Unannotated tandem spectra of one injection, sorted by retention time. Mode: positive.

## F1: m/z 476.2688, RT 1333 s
MZ = 459.757,457.369,434.239,433.233,423.277,415.213,414.312,412.159,387.198,383.104,376.158,345.182,342.141,333.109,324.260,313.270,280.155,279.201,278.094,133.120,119.080,95.076
Abund = 13,14,17,100,11,42,20,11,12,11,10,31,11,13,13,10,12,11,10,12,15,13

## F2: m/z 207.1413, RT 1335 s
MZ = 205.191,175.798,130.092,128.058,123.070,121.065,119.077,115.074,108.052,106.059,105.070,103.042,93.062,91.033
Abund = 24,9,34,29,39,31,28,29,28,33,100,39,46,33

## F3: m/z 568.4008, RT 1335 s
MZ = 566.349,515.355,475.325,459.253,452.154,436.280,415.250,374.266,373.277,357.266,356.262,355.260,344.220,337.285,324.101,277.216,273.203,181.838,156.071,133.103,130.058,129.091
Abund = 10,12,8,8,7,8,11,7,21,9,39,100,7,7,7,9,8,7,6,7,7,7

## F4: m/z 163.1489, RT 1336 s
MZ = 105.066
Abund = 100

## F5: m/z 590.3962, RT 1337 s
MZ = 588.382,569.326,550.273,531.329,488.279,437.208,432.276,414.292,383.275,383.181,355.257,337.232,326.247,320.247,318.156,317.193,287.167,276.246,267.217,151.116,147.084,108.090
Abund = 100,33,36,37,50,41,39,52,31,30,46,43,34,35,54,35,30,35,43,33,34,31

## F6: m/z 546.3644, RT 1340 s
MZ = 544.478,543.456,526.368,511.221,509.326,503.297,502.313,481.255,473.264,461.296,460.274,459.269,399.241,398.341,388.249,379.962,310.207,303.670,283.178,119.086,107.045,99.079
Abund = 50,57,52,51,50,50,59,54,88,55,51,85,45,75,73,45,45,57,100,46,64,50

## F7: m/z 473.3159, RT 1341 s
MZ = 471.338,456.356,453.257,444.256,440.179,428.265,421.360,420.345,413.301,367.281,355.248,337.273,337.045,335.215,310.273,281.112,274.097,256.179,152.108,132.095,121.134,112.047
Abund = 79,80,29,29,35,29,36,70,100,33,31,32,34,46,29,41,29,37,33,39,37,37

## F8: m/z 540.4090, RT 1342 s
MZ = 538.318,525.419,524.372,523.383,498.242,455.292,426.279,384.308,371.263,367.246,354.249,353.246,327.184,317.175,309.256,292.050,270.018,157.120,130.037,119.082,115.074,100.068
Abund = 100,49,37,74,19,18,15,17,34,18,18,63,14,16,24,27,16,15,24,24,22,33

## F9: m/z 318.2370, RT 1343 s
MZ = 318.239,316.117,303.334,302.214,301.048,287.101,284.064,274.223,269.274,258.218,155.098,149.044,141.026,132.077,128.052,124.968,121.089,119.074,111.111,106.036,105.056,91.046
Abund = 63,100,6,5,6,6,6,13,5,6,6,6,5,7,5,7,5,6,4,8,6,6

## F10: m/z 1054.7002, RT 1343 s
MZ = 1054.702,750.567,695.495,681.517,653.316,636.335,596.416,578.394,568.420,518.321,484.354,483.333,465.326,459.268,436.177,416.310,371.272,370.265,352.231,347.206,326.234,170.123
Abund = 100,7,12,10,9,9,22,7,17,9,19,13,16,15,7,8,7,13,27,7,13,7

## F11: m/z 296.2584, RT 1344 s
MZ = 280.236,279.235,278.259,277.210,276.206,267.120,159.061,140.044,138.888,125.101,120.087,118.073,115.052,111.075,110.104,109.102,107.085,97.064,96.080,95.083,93.069,91.048
Abund = 39,100,20,43,20,30,16,18,21,19,23,16,32,16,16,52,58,24,27,40,23,64

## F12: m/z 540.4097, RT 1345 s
MZ = 540.402,538.319,526.338,524.389,523.401,427.319,426.099,406.306,367.282,357.251,353.241,335.138,331.247,309.212,292.049,291.218,273.216,270.026,157.119,117.090,116.074,115.072
Abund = 100,48,14,38,38,13,12,20,15,12,16,12,25,19,39,28,25,21,20,48,12,26

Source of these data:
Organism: Bacillus axarquiensis
MS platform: micrOTOF-Q II
Preparation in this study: Cultures in A1 liquid medium extracted with ethyl acetate; reverse phase C18 LC-MS on micrOTOF-Q II, electrospray positive mode.
Sample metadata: extract: ethyl acetate; insecticidal activity class: C; material: bacterial culture extract; method: C18 reverse phase, ESI positive, micrOTOF-Q II; medium: A1 liquid medium
Project: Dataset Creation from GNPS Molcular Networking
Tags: Marine, Bacteria
